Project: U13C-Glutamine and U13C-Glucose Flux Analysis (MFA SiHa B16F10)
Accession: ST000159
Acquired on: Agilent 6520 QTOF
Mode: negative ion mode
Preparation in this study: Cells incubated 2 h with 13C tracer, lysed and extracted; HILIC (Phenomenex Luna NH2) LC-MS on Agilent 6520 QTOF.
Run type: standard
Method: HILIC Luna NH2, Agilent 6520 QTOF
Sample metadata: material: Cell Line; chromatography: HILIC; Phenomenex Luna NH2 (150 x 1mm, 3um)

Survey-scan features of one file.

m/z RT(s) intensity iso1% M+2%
241.216 1955 8.7e2 - -
209.065 1956 1.2e3 - -
274.880 1956 9.9e2 - -
326.034 1956 8.8e2 - -
176.928 1956 7.4e2 - -
535.809 1957 1.0e3 - -
334.142 1957 9.5e2 - -
361.182 1957 8.2e2 - -
458.831 1959 9.8e2 - -
514.946 1959 8.4e2 - -
235.180 1960 1.6e3 - -
194.933 1961 1.8e3 - -
354.856 1961 8.1e2 - -
395.868 1962 1.5e3 - -
439.108 1963 1.1e3 - -
171.137 1963 1.1e3 - -
443.131 1963 9.6e2 - -
327.028 1963 8.3e2 - -
214.914 1963 7.9e2 - -
312.986 1964 7.6e2 - -
600.234 1967 7.4e2 - -
535.806 1968 9.7e2 - -
287.913 1968 7.8e2 - -
274.877 1968 7.6e2 - -
234.922 1970 1.4e3 - -
267.147 1970 8.2e2 - -
291.099 1971 9.1e2 - -
261.058 1973 8.6e2 - -
345.087 1973 7.6e2 - -
409.240 1974 1.0e3 - -
205.159 1974 8.3e2 - -
407.155 1974 7.3e2 - -
334.140 1975 9.8e2 - -
272.102 1975 8.3e2 - -
600.238 1975 7.3e2 - -
466.173 1975 7.2e2 - -
406.158 1976 1.7e3 - -
249.028 1976 1.5e3 - -
364.889 1976 8.0e2 - -
325.026 1977 1.3e3 - -
414.873 1979 1.6e3 - -
171.139 1980 1.1e3 - -
334.145 1980 9.0e2 - -
199.168 1980 7.2e2 - -
286.101 1982 9.2e2 - -
535.810 1982 7.2e2 - -
442.135 1983 8.0e2 - -
209.934 1984 7.6e2 - -
407.157 1984 7.6e2 - -
465.153 1985 1.5e3 - -
209.070 1986 7.8e2 - -
418.077 1987 1.0e3 - -
115.076 1987 8.3e2 - -
319.149 1987 7.9e2 - -
318.149 1988 1.2e3 - -
291.100 1988 1.1e3 - -
329.091 1988 7.8e2 - -
370.867 1989 1.1e3 31 -
264.007 1989 7.6e2 - -
177.041 1991 1.7e3 - -
141.016 1992 9.8e2 - -
287.909 1992 8.7e2 - -
285.046 1993 1.3e3 - -
202.053 1993 9.6e2 - -
358.875 1993 7.2e2 - -
177.039 1995 1.3e3 - -
325.029 1995 1.3e3 - -
465.152 1997 1.5e3 - -
249.034 1997 1.4e3 - -
443.134 1997 9.9e2 - -
329.095 1997 7.8e2 - -
356.993 1998 1.2e3 - -
389.308 1999 1.4e3 - -
398.863 2000 1.4e3 - -
439.110 2001 1.0e3 - -
443.129 2003 1.2e3 - -
150.935 2003 1.0e3 - -
318.146 2003 1.0e3 - -
257.925 2003 7.8e2 - -
325.028 2004 1.5e3 - -
253.017 2004 1.3e3 - -
312.903 2004 8.7e2 - -
241.218 2006 8.3e2 - -
205.159 2006 8.0e2 - -
249.028 2008 1.6e3 - -
465.157 2008 1.3e3 - -
334.140 2008 9.3e2 - -
600.236 2008 8.0e2 - -
253.020 2009 1.3e3 - -
358.880 2009 7.5e2 - -
272.102 2010 8.4e2 - -
277.118 2011 8.6e2 - -
465.169 2014 1.4e3 - -
443.134 2014 1.1e3 - -
141.014 2014 7.2e2 - -
326.031 2015 1.1e3 - -
274.880 2015 8.9e2 - -
176.982 2015 7.9e2 - -
277.121 2015 7.2e2 - -
267.145 2016 8.5e2 - -
253.018 2017 1.2e3 - -
264.007 2019 8.6e2 - -
121.028 2020 8.7e2 - -
318.889 2021 7.6e2 - -
337.897 2022 1.8e3 - -
364.888 2022 7.4e2 - -
465.155 2023 1.3e3 - -
152.931 2023 7.8e2 - -
939.998 2023 7.4e2 - -
176.928 2024 8.7e2 - -
264.007 2025 7.6e2 - -
202.053 2026 7.7e2 - -
334.143 2027 9.8e2 - -
199.169 2027 9.1e2 - -
418.071 2029 9.1e2 - -
212.077 2029 8.8e2 - -
294.891 2030 7.3e2 - -
192.068 2031 1.3e3 - -
337.901 2033 1.6e3 - -
249.033 2034 1.6e3 - -
367.243 2034 1.1e3 35 52
370.864 2034 9.4e2 - -
293.892 2034 8.0e2 - -
318.149 2035 1.1e3 - -
398.860 2038 1.4e3 - -
409.237 2038 9.6e2 - -
121.029 2038 8.3e2 - -
263.107 2038 8.0e2 - -
329.093 2038 7.5e2 - -
356.994 2039 1.3e3 - -
436.969 2039 1.1e3 - -
241.217 2039 7.4e2 - -
354.851 2040 8.4e2 - -
209.933 2040 7.4e2 - -
274.879 2042 8.9e2 - -
418.075 2042 7.9e2 - -
196.903 2042 7.5e2 - -
277.120 2042 7.4e2 - -
327.030 2043 8.7e2 - -
293.890 2046 7.9e2 - -
393.290 2046 7.5e2 - -
276.096 2046 7.3e2 - -
338.896 2047 1.3e3 - -
352.858 2047 1.1e3 - -
439.113 2047 9.5e2 - -
465.160 2048 1.5e3 - -
253.019 2048 1.3e3 - -
286.100 2049 8.4e2 - -
235.183 2050 1.0e3 - -
326.033 2050 1.0e3 - -
327.024 2051 7.2e2 - -
329.093 2054 8.0e2 - -
256.234 2055 8.4e2 - -
212.076 2055 8.2e2 - -
325.024 2058 1.3e3 - -
209.934 2059 7.8e2 - -
406.159 2060 1.8e3 - -
439.111 2061 9.3e2 33 -
287.911 2063 9.8e2 - -
345.089 2063 9.2e2 - -
150.931 2063 9.0e2 - -
194.936 2065 1.7e3 - -
177.042 2066 1.7e3 - -
212.078 2066 7.7e2 - -
202.054 2068 9.5e2 - -
395.870 2071 1.1e3 - -
327.025 2071 7.6e2 - -
465.158 2072 1.4e3 - -
442.135 2072 9.1e2 - -
274.052 2073 9.8e2 - -
177.039 2075 1.2e3 - -
176.985 2075 8.3e2 - -
519.105 2075 7.5e2 - -
291.098 2078 8.7e2 - -
267.143 2079 7.2e2 - -
274.877 2080 7.9e2 - -
263.105 2081 7.4e2 - -
249.029 2084 1.6e3 - -
286.101 2085 8.0e2 - -
209.932 2085 7.4e2 - -
120.039 2086 1.2e3 - -
134.971 2087 1.2e3 - -
393.291 2087 8.2e2 - -
176.985 2089 8.4e2 - -
272.099 2090 7.8e2 - -
202.053 2090 7.7e2 - -
345.092 2092 7.3e2 - -
288.907 2094 1.8e3 - -
327.022 2094 7.5e2 - -
